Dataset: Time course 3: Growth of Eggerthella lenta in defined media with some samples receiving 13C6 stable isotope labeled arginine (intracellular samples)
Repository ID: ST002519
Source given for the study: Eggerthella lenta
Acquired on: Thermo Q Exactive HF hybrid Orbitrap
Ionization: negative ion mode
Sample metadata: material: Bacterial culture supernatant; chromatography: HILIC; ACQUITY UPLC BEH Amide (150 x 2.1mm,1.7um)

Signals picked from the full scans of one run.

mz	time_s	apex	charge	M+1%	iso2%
226.997	316	1.5e5	1	9	33
116.072	316	9.9e4	-	-	-
90.987	316	5.1e4	-	-	-
273.879	316	1.6e4	-	-	-
140.986	317	5.0e4	-	-	-
125.873	317	1.7e4	-	-	-
214.823	317	1.6e4	-	-	-
189.865	317	1.6e4	-	-	-
91.020	318	4.8e4	-	-	-
146.971	318	1.5e4	-	-	-
187.906	319	2.0e4	-	-	-
100.023	319	1.8e4	-	-	-
188.002	319	1.6e4	-	-	-
256.020	319	1.5e4	-	-	-
140.986	320	4.9e4	-	-	-
142.999	321	3.9e4	-	-	-
224.005	321	3.6e4	-	-	-
353.849	321	1.9e4	-	-	-
158.028	321	1.6e4	-	-	-
146.971	323	1.6e4	-	-	-
187.871	323	1.6e4	-	-	-
145.026	324	7.8e4	-	-	-
161.009	324	1.8e4	-	-	-
90.987	325	5.0e4	-	-	-
61.998	327	2.8e4	-	-	-
187.911	327	1.9e4	-	-	-
212.135	327	1.9e4	-	-	-
214.997	328	2.7e4	-	-	-
186.864	328	2.6e4	-	-	-
189.908	328	1.5e4	-	-	-
187.816	330	2.2e4	-	-	-
242.016	331	6.4e4	-	-	-
91.019	331	5.3e4	-	-	-
203.104	331	3.4e4	-	-	-
187.908	331	2.7e4	-	-	-
212.131	331	2.2e4	-	-	-
113.008	331	2.0e4	-	-	-
189.906	331	1.7e4	-	-	-
214.937	331	1.4e4	-	-	-
130.051	332	1.5e5	-	-	-
102.020	332	1.2e5	-	-	-
126.881	332	6.9e4	-	-	-
144.012	332	2.5e4	-	-	-
192.911	332	2.2e4	-	-	-
146.028	332	2.1e4	-	-	-
293.013	332	2.1e4	-	-	-
178.051	332	1.4e4	-	-	-
197.890	333	2.0e5	-	-	-
116.072	333	1.0e5	1	6	-
199.887	333	6.3e4	-	-	-
140.986	333	6.1e4	-	-	-
109.029	333	3.7e4	-	-	-
248.080	333	2.1e4	-	-	-
187.851	333	1.7e4	-	-	-
214.821	333	1.6e4	-	-	-
205.994	333	1.5e4	-	-	-
194.046	333	3.3e4	-	-	-
190.879	337	1.8e4	-	-	-
212.135	338	1.6e4	-	-	-
140.986	340	6.5e4	-	-	-
204.070	340	1.4e4	-	-	-
130.051	342	1.3e5	-	-	-
112.987	342	2.7e4	-	-	-
236.901	344	1.6e4	-	-	-
90.988	345	5.1e4	-	-	-
84.009	345	4.3e4	-	-	-
114.056	345	2.6e4	-	-	-
101.981	346	2.2e4	-	-	-
146.971	346	1.6e4	-	-	-
116.072	346	9.6e4	-	-	-
148.044	346	5.8e4	-	-	-
191.050	346	2.9e4	-	-	-
254.045	346	1.8e4	-	-	-
187.910	347	2.3e4	-	-	-
134.894	347	2.2e4	-	-	-
167.889	347	1.7e4	-	-	-
150.056	348	5.6e4	-	-	-
364.873	348	1.5e4	-	-	-
61.997	349	4.7e4	-	-	-
113.008	349	1.9e4	-	-	-
387.843	351	1.5e4	-	-	-
94.981	352	9.0e4	-	-	-
341.836	352	2.2e4	-	-	-
102.020	353	1.2e5	-	-	-
161.046	353	2.1e4	-	-	-
112.965	353	1.7e4	-	-	-
114.020	353	1.4e4	-	-	-
119.017	354	2.5e4	-	-	-
226.083	354	2.5e4	-	-	-
162.940	354	1.8e4	-	-	-
140.986	355	6.9e4	-	-	-
272.089	355	5.9e4	-	-	-
91.001	355	1.9e4	-	-	-
160.806	355	1.5e4	-	-	-
148.970	355	1.4e4	-	-	-
130.087	356	2.1e5	-	-	-
340.836	356	4.3e4	-	-	-
146.971	356	1.9e4	-	-	-
134.894	356	1.9e4	-	-	-
486.767	356	1.7e4	-	-	-
